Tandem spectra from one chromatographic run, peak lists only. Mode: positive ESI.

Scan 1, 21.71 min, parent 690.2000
mz: 435.0831 434.0869 433.0856 432.0891 364.0258 363.0250 362.0279 361.0282 360.0333 359.0663 358.0701 357.0684 346.0149 345.0148 344.0167 343.0167 342.0197 301.0600 287.0062 283.0478 241.0924 227.0399 225.0444 223.0814 222.0853 221.0857 151.0421 149.0453
int: 29 29 58 27 31 87 82 88 28 87 64 69 29 100 86 93 31 24 29 24 29 40 29 66 34 33 30 51

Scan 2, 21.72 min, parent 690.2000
mz: 673.0988 657.2872 449.2413 448.1536 435.0644 434.1006 433.0862 432.0814 431.0864 430.2405 429.1592 361.0978 360.0837 359.1366 358.0903 357.1092 356.1708 355.1163 347.0598 346.0500 345.0640 344.0641 343.0030 223.0418
int: 4 2 4 3 43 45 100 47 38 7 2 6 4 16 12 12 4 3 3 4 10 5 8 3

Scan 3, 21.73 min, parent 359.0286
mz: 342.2429 341.2913 331.3333 323.2090 317.2001 315.2689 313.2196 303.3021 298.9969 297.1023 289.0437 287.1124 285.2874 283.3203 277.3408 271.0846 270.1369 269.1601 259.2066 257.2432 255.3043 253.2039 247.1423 241.0420 227.2374 225.0457 169.1367 151.1674
int: 33 100 11 16 8 13 8 6 23 7 15 13 9 6 8 28 26 17 6 5 9 10 13 11 9 8 6 5

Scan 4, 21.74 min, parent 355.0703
mz: 339.0027 337.2760 299.2368 295.0991 284.9731 269.0176 267.0107 255.1441
int: 9 8 2 3 30 9 100 5

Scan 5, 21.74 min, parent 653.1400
mz: 636.5320 635.5923 634.7223 617.3986 609.5641 593.4236 581.4016 565.2892 564.3211 563.3218 539.2681 523.3460 521.5164 515.4577 491.0753 453.2055 451.2227 437.1837 409.2301 397.3448 379.2480 365.1379 357.3300 351.1654 311.3159 309.2609 297.3396 253.1785
int: 63 100 64 22 43 38 16 26 16 16 32 44 18 34 41 14 15 14 26 25 15 15 14 15 18 16 22 14

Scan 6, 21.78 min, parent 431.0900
mz: 413.3690 361.0344 360.0704 358.9888 343.0156 342.0594 341.1008 312.3289 311.3040
int: 4 18 4 3 100 23 17 6 27

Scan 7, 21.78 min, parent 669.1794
mz: 312.2987 311.2953 284.2677 283.2640 123.0423
int: 18 100 14 96 3

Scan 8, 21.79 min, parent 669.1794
mz: 652.4247 651.5094 650.7548 633.2006 611.4316 609.3578 608.5405 581.3466 579.0753 539.3433 537.2925 531.4211 483.3415 481.3129 423.2651 409.2805 386.3413 365.1840 358.3455 351.2098 312.2564 311.2811 309.1432 297.1257 284.2458 283.2253 253.2284 251.0579
int: 2 10 10 3 5 6 3 5 3 6 3 2 2 5 3 3 3 3 3 3 22 100 4 2 18 93 3 4

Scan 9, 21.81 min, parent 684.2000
mz: 489.0575 475.0048 429.0899 418.9965 415.0369 400.9862 359.0295 355.0712 341.0189 299.0627 295.1039 285.0104 281.0518 267.0001 239.0957 225.0437 223.0643 221.0851 207.0331 167.0558 149.0453 147.0661
int: 6 9 100 5 4 14 78 97 87 15 8 11 17 5 16 26 6 47 7 3 21 4

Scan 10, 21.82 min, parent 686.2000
mz: 477.0020 431.0886 430.0910 429.0902 402.9847 361.0272 360.0302 359.0294 357.0689 356.0720 355.0712 343.0167 342.0188 341.0193 299.0625 287.0085 285.0106 283.0486 281.0528 239.0954 227.0404 225.0438 223.0815 222.0860 221.0852 207.0325 149.0454 147.0664
int: 10 100 35 45 15 60 28 52 78 34 62 68 31 63 10 7 9 8 16 15 9 30 17 12 50 7 27 8

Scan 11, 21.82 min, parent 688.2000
mz: 433.0859 432.0874 431.0881 430.0892 429.0888 363.0246 362.0278 361.0272 360.0307 359.0609 358.0689 357.0681 356.0712 355.0711 345.0132 344.0165 343.0163 342.0188 341.0181 301.0600 239.0957 227.0401 225.0432 223.0807 222.0838 221.0847 151.0420 149.0453
int: 71 44 74 14 11 35 31 67 18 30 29 100 28 28 24 28 75 28 24 11 13 16 25 25 15 36 14 24

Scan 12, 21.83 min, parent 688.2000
mz: 671.4330 670.3583 448.1929 433.7321 433.0847 432.1379 431.1256 430.1632 429.1137 361.1666 359.0597 358.0907 357.1101 356.1350 355.1495 345.1583 344.1478 342.9997 342.0864 341.1643 223.1444 221.1964
int: 11 2 2 5 82 69 100 29 16 5 13 11 23 8 5 6 5 12 4 3 4 3

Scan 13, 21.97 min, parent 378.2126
mz: 361.2870 360.3045 343.3171 342.3203 337.1680 334.2483 332.3232 320.1359 319.3305 318.1171 315.1978 311.3303 290.2854 266.2046 248.2758 231.1673 220.2449 196.1875 195.2370 159.1845 157.0720 141.1432 137.0598 123.1431 115.0641 111.1320 101.1049 99.0656
int: 64 100 20 12 8 9 7 9 6 29 9 7 10 6 17 6 5 7 11 11 22 11 10 11 21 19 11 38

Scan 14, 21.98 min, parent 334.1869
mz: 325.8863 317.2130 316.2364 315.3153 306.2874 299.0006 292.3026 290.2357 288.1902 274.2513 271.2463 260.2348 257.2136 241.2261 215.1566 203.2328 187.0631 171.1404 167.1007 157.1034 149.0248 141.1023 131.1026 123.1155 115.1352 113.0337 99.0997 97.0416
int: 8 100 59 11 10 18 16 9 12 18 10 5 14 7 35 9 6 24 6 9 9 7 12 15 28 19 15 22

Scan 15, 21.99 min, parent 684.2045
mz: 489.0576 475.0048 429.0901 418.9970 415.0383 400.9862 359.0296 355.0713 341.0190 324.9877 299.0627 295.1042 285.0105 283.2646 281.0519 266.9998 239.0959 225.0438 223.0644 221.0852 207.0330 167.0561 149.0454 147.0661
int: 2 9 44 6 4 17 90 74 100 3 16 4 22 4 19 8 18 31 7 47 8 5 33 7

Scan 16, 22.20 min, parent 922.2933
mz: 777.4146 707.7671 468.9224 408.2892 392.6925 375.2703 359.0306 355.0708 341.0190 311.2993 299.0626 291.3608 285.0101 283.2612 281.0514 266.9993 225.0449 223.0656 216.1520 201.9304 149.0455
int: 5 6 5 5 4 5 27 100 31 6 20 5 36 7 30 13 10 9 5 5 15

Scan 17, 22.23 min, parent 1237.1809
mz: 1221.1685 1220.4661 1205.1088 1204.3085 1203.1166 1202.0238 1189.7357 1189.0323 1131.1460 1130.3882 1129.4143 1115.1041 1114.1298 1101.0284 1099.9805 1027.0867 1012.9924
int: 29 6 14 5 66 7 2 100 19 4 2 34 3 31 4 6 2

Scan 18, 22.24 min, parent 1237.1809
mz: 1221.0642 1220.1937 1219.0304 1204.2413 1203.1421 1202.0352 1188.2170 1187.5107 1130.1816 1128.9572 1114.2656 1113.2764 1100.2096 1099.1793 1026.0901
int: 3 52 6 19 11 72 100 10 38 6 33 5 38 5 8

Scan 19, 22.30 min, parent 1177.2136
mz: 1161.1718 1160.0410 1145.3286 1144.5018 1143.1019 1129.2661 1128.4886 1118.2272 1113.8485 1093.4861 1089.6967 1071.2817 1055.0448 1041.1805 1040.1829 1004.5309 967.2465 956.4104 953.0038 951.9447 906.4987 866.8889 817.9384 778.3262 711.7345 710.3944 524.1083 427.3377
int: 61 15 18 17 18 100 10 7 5 4 4 10 15 57 11 4 8 6 7 4 5 3 3 5 5 3 4 3

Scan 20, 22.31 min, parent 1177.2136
mz: 1160.4025 1159.5441 1158.4137 1144.3257 1143.5778 1142.2367 1141.5892 1133.4774 1128.2350 1119.2114 1117.0985 1089.0681 1070.3254 1056.2910 1054.4493 1053.8079 1040.1896 1039.2053 995.4355 965.9015 959.6349 953.1907 952.1798 916.6048 878.3179 706.0373 671.9190 623.5566
int: 44 31 5 38 3 4 5 3 100 4 11 5 8 3 16 6 25 6 3 5 2 2 5 3 3 3 2 3

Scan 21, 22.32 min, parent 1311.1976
mz: 1298.8652 1295.0781 1293.9735 1283.5754 1277.2751 1276.1576 1271.3361 1257.9603 1251.7043 1249.0269 1227.7198 1226.9866 1211.4342 1205.0513 1188.9729 1182.4989 1155.1375 1071.4955 1055.9954 1013.7375 1010.8710 980.9514 871.2437 830.6129 829.0117 816.6542 807.5986 625.3420
int: 24 69 54 21 34 22 21 19 29 13 21 37 18 31 100 12 26 14 12 12 21 22 12 18 20 21 19 13

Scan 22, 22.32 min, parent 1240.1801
mz: 1224.7549 1223.1923 1222.4783 1207.2876 1206.5006 1205.1569 1204.1593 1191.0236 1133.2054 1132.3833 1131.4802 1117.1782 1116.5308 1115.5870 1103.1379 1102.2002 1029.2708
int: 5 30 13 19 8 34 12 100 26 6 4 18 5 3 21 7 4

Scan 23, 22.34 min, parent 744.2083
mz: 503.1089 475.0048 460.9527 429.0904 415.0381 400.9859 359.0296 355.0713 344.9777 341.0191 326.9668 324.9878 299.0627 295.1035 285.0106 283.0316 281.0519 267.0003 239.0958 225.0438 223.0649 221.0852 209.0119 207.0329 167.0559 149.0454 147.0661
int: 4 7 2 17 60 5 61 45 18 74 12 3 83 3 14 2 100 6 15 29 3 45 2 8 9 62 14

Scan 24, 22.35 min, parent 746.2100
mz: 431.0878 417.0367 416.0383 415.0381 361.0275 360.0302 359.0295 357.0688 356.0720 355.0717 344.9767 343.0173 342.0193 341.0193 301.0598 300.0635 299.0630 285.0099 283.0493 282.0523 281.0521 239.0957 225.0438 223.0813 222.0851 221.0853 149.0455 147.0661
int: 15 57 31 37 41 26 47 30 22 34 14 50 32 61 38 34 88 16 43 34 97 21 40 15 18 56 100 18

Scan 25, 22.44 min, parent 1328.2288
mz: 1311.8083 1310.8884 1296.9307 1294.2963 1293.3140 1285.8793 1282.8923 1278.2649 1277.6501 1269.3208 1263.9095 1243.8536 1224.4388 1222.2596 1221.4983 1210.2075 1208.1759 1205.9175 1204.5898 1203.9131 1190.1903 1176.1993 1116.1595 1115.3783 1102.1895 1097.8569 1088.1390 684.3932
int: 25 25 11 82 35 22 10 100 18 14 21 11 12 49 22 11 10 23 12 24 90 24 27 14 13 10 11 9

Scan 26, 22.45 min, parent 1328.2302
mz: 1311.1084 1310.2020 1308.6331 1293.2051 1292.0995 1277.4364 1276.7665 1268.1515 1263.1145 1243.4851 1221.0055 1205.3182 1204.7104 1203.4354 1202.4331 1189.1343 1188.3160 1187.3705 1175.2280 1174.4827 1160.3346 1133.8641 1131.3391 1115.2058 1101.3270 1087.1510 1041.3335 754.6366
int: 24 27 12 100 53 75 90 31 31 11 62 13 16 20 20 84 33 13 20 10 11 16 11 10 20 14 16 11

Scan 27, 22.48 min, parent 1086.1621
mz: 1069.8845 1069.1012 1053.1841 1051.8361 965.2756
int: 4 100 85 2 10

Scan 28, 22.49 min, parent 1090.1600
mz: 1073.8226 1073.1271 1071.8988 1057.1260 1055.8938 969.1655
int: 3 100 6 78 2 7

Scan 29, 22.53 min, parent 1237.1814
mz: 1229.6871 1221.3335 1220.6954 1205.3055 1204.2892 1203.2211 1201.0837 1195.1017 1193.9092 1189.3516 1188.6436 1178.0717 1166.6293 1150.1322 1121.2056 1115.2650 1113.4353 1101.2983 1100.2440 1082.3719 1021.1042 1013.1220 984.0268 957.9883 905.6959 749.5193 688.5559 603.5630
int: 6 38 36 60 8 100 6 7 5 55 11 18 4 6 5 20 4 49 14 4 5 4 6 5 5 5 5 7

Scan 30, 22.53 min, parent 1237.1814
mz: 1222.1836 1220.2351 1219.1874 1204.1849 1202.2324 1201.0868 1193.5305 1188.3376 1187.4852 1179.5796 1177.3824 1175.9440 1152.5277 1130.3776 1116.1812 1114.3011 1100.2352 1099.1329 1040.2373 1027.8024 999.5335 991.1473 980.0199 891.1719 873.3729 685.2221 395.2681 382.7202
int: 10 80 29 39 77 12 25 100 16 21 10 9 15 16 14 31 78 16 8 12 14 9 15 16 8 9 9 9

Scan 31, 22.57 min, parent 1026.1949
mz: 816.9922 742.9769 728.9256 668.9584 654.9065 608.9904 594.9387 534.9725 475.0084 460.9532 418.9978 415.0376 400.9864 359.0297 355.0717 344.9783 341.0194 326.9678 299.0632 285.0087 281.0522 239.0959 225.0439 221.0852 207.0330 167.0558 149.0454 147.0661
int: 7 24 100 16 28 16 53 32 8 31 9 5 24 10 6 11 11 6 12 5 16 13 19 41 6 9 72 17

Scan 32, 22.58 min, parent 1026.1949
mz: 1009.0837 993.8756 993.1246 905.1120
int: 24 3 100 19

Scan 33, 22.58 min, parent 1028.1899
mz: 744.9776 730.9235 729.9260 728.9219 670.9581 656.9056 655.9112 596.9371 595.9337 594.9366 536.9708 535.9687 534.9775 462.9533 461.9503 460.9545 402.9850 401.9862 400.9883 341.0189 299.0620 281.0514 239.0954 225.0431 221.0848 167.0556 149.0452 147.0660
int: 29 100 33 21 13 25 13 40 14 14 19 13 10 14 17 16 10 9 26 10 12 12 16 15 47 10 84 17

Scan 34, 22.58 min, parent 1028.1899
mz: 1011.1600 1010.5568 995.1765 994.4958 907.0962 906.2181
int: 24 7 100 22 18 3

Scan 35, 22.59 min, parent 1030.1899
mz: 1013.1014 997.8567 997.1010 909.1714 908.3149
int: 25 2 100 12 4

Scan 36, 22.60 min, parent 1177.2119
mz: 1161.6974 1161.0453 1159.8375 1145.1434 1144.0352 1143.2257 1142.5526 1129.0785 1071.1953 1055.2328 1041.2261 1040.4608 1039.5466 967.1934 966.2332 953.0975
int: 3 47 3 12 3 100 35 57 3 12 31 6 3 9 2 4

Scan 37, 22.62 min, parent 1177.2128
mz: 1160.2054 1159.0391 1144.2958 1143.5580 1142.1934 1141.2441 1128.1405 1127.2599 1089.1117 1070.2419 1054.2313 1040.0918 1039.1853 966.1588 952.1873 878.0986
int: 44 8 10 9 100 15 50 12 3 2 16 29 7 6 5 2

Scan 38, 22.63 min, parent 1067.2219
mz: 1059.0352 1050.7782 1049.8810 1046.8639 1038.9734 1032.6691 1031.9496 1029.6417 1024.1899 1021.9234 1010.4208 1009.3941 1007.6354 983.5311 980.1932 953.6093 906.2199 903.8572 883.8453 882.8029 855.5283 852.2231 810.5601 767.5794 748.5897 725.4724 427.4149 383.4269
int: 23 50 100 26 17 15 34 15 17 14 32 33 13 46 26 18 21 15 22 14 14 21 17 19 17 17 14 14

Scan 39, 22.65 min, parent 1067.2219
mz: 1049.7817 1048.9487 1037.1849 1031.3800 1023.8788 1009.8491 1008.8950 1007.7521 1006.8990 1005.9393 1005.2798 1004.2872 992.5109 982.9496 982.3151 979.3587 977.1791 937.6858 907.6171 905.2120 903.5723 897.9290 855.7128 847.6947 666.7245 601.6791 595.2593 516.2799
int: 100 95 24 41 18 15 23 34 20 11 21 11 25 15 27 37 16 21 22 12 16 17 11 11 24 19 10 14

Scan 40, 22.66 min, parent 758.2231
mz: 503.1104 475.0060 429.0907 416.0392 415.0387 400.9870 360.0303 359.0301 356.0725 355.0718 344.9781 342.0198 341.0197 326.9674 300.0637 299.0631 285.0108 282.0527 281.0524 267.0005 239.0961 225.0441 223.0646 221.0856 207.0334 167.0562 149.0456 147.0664
int: 4 6 17 12 58 5 9 59 9 48 17 11 69 11 10 79 13 12 100 6 18 33 4 51 8 10 67 15

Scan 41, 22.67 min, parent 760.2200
mz: 431.0888 417.0366 416.0385 415.0381 361.0276 360.0300 359.0297 357.0692 356.0721 355.0714 344.9775 343.0170 342.0195 341.0191 301.0600 300.0632 299.0628 285.0105 283.0493 282.0525 281.0521 239.0957 225.0439 223.0808 222.0855 221.0853 149.0454 147.0662
int: 16 55 28 37 41 25 46 33 21 38 16 46 28 57 40 33 81 14 46 38 100 20 39 15 15 61 94 20

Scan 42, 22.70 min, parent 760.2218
mz: 419.0334 418.0361 417.0359 362.0280 361.0273 360.0302 359.0321 358.0685 357.0690 355.0718 344.0166 343.0167 342.0185 341.0189 301.0598 300.0633 299.0627 284.0505 283.0491 282.0523 281.0519 225.0437 223.0815 222.0851 221.0849 151.0419 149.0453 147.0662
int: 31 25 59 22 60 29 29 23 46 25 26 67 33 34 78 39 61 22 87 50 64 32 36 24 47 37 100 22

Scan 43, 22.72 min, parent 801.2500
mz: 791.9307 783.9694 782.9756 774.1135 769.2946 766.0167 765.1438 757.6767 745.5408 742.6676 741.7651 741.1447 716.4338 701.5768 697.7658 604.2820 571.5446 567.4684 539.5450 527.3358 521.5306 493.3286 451.3205 427.1733 423.5077 363.4140 311.1151 310.1737
int: 28 100 24 26 33 19 32 43 23 37 20 33 36 22 21 36 23 23 29 32 23 36 24 35 28 39 34 23

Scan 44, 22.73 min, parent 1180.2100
mz: 1163.2205 1162.0969 1147.2819 1146.3735 1145.2023 1143.9839 1131.2418 1130.5396 1073.2319 1059.4152 1057.3630 1056.6302 1043.1887 1042.2925 1041.1337 969.2853 968.5246 967.1877 955.0840
int: 14 4 17 5 100 8 68 15 7 2 6 3 53 14 6 10 5 4 5

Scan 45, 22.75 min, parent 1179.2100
mz: 1162.2490 1160.9354 1146.1942 1144.9683 1144.0750 1136.5548 1135.5275 1130.8042 1130.1174 1128.9592 1072.1877 1058.2931 1056.1976 1042.8624 1042.0426 1040.2061 1033.8173 968.0433 967.3740 953.9640 908.3217 871.5959 567.5032
int: 14 3 18 2 100 3 3 6 62 5 4 4 16 3 48 2 2 14 3 6 2 3 2

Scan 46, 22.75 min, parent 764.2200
mz: 764.2273 747.2841 746.4515 509.0753 508.0826 507.1108 506.1193 505.1427 504.1340 435.0620 434.0662 433.0699 432.1179 431.1066 430.0891 359.0432 358.0638 357.0375 342.9955 302.0529 301.0366 300.0534 286.0088 285.0296 284.0403 283.0495 282.0469 281.0583
int: 100 5 4 24 30 53 32 19 5 7 11 25 18 16 6 6 5 6 5 6 9 4 5 20 25 41 17 16

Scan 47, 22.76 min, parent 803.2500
mz: 786.9263 785.8309 768.1158 749.5302 745.6365 742.8503 739.9242 735.1658 723.6326 715.8550 714.9592 673.4975 672.4520 669.9158 665.4962 663.5460 642.4133 531.6644 529.3763 485.2140 477.5319 473.3229 425.4221 417.2808 413.3987 401.1179 395.2476 301.2479
int: 17 100 20 14 20 44 15 13 14 25 17 30 16 15 19 20 15 13 21 16 17 22 12 18 88 14 12 14

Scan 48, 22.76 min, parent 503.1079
mz: 415.0382 399.0085 359.0298 344.9774 341.0191 326.9669 299.0627 281.0519 239.0955 221.0851 167.0560 149.0454 147.0662
int: 36 2 17 43 18 25 68 78 10 22 14 100 22

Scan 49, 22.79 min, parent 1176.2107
mz: 1160.2571 1159.3403 1144.2360 1143.4567 1142.1681 1140.9697 1128.1716 1127.4758 1070.2157 1054.2858 1053.5551 1040.2411 1039.6191 1038.9879 966.1348 965.2048 952.1274 878.0536 877.2725
int: 11 6 11 4 100 8 45 9 7 11 3 38 6 7 8 3 5 2 2

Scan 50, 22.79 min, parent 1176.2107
mz: 1159.0602 1143.0419 1141.0137 1139.6283 1127.0371 1091.6715 1068.9769 1053.1628 1039.0337 965.1535 951.0240
int: 10 18 100 3 54 2 10 10 50 9 3

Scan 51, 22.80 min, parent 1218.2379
mz: 1202.5486 1201.7937 1200.9407 1193.2866 1179.9956 1173.6423 1166.1266 1159.1609 1145.1985 1134.3328 1131.6144 1131.0011 1122.8978 1115.8389 1109.1309 1070.0590 1059.9470 985.8249 977.3834 974.2036 970.9571 968.6384 934.9721 934.0467 883.3375 635.5494 609.4008 543.0101
int: 58 94 41 73 61 41 42 98 61 93 47 70 39 42 43 78 37 41 43 76 42 48 48 70 100 43 45 42

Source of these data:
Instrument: LTQ Velos ETD
Run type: blank
Method: LC-MS/MS lipidomics positive mode
Dataset: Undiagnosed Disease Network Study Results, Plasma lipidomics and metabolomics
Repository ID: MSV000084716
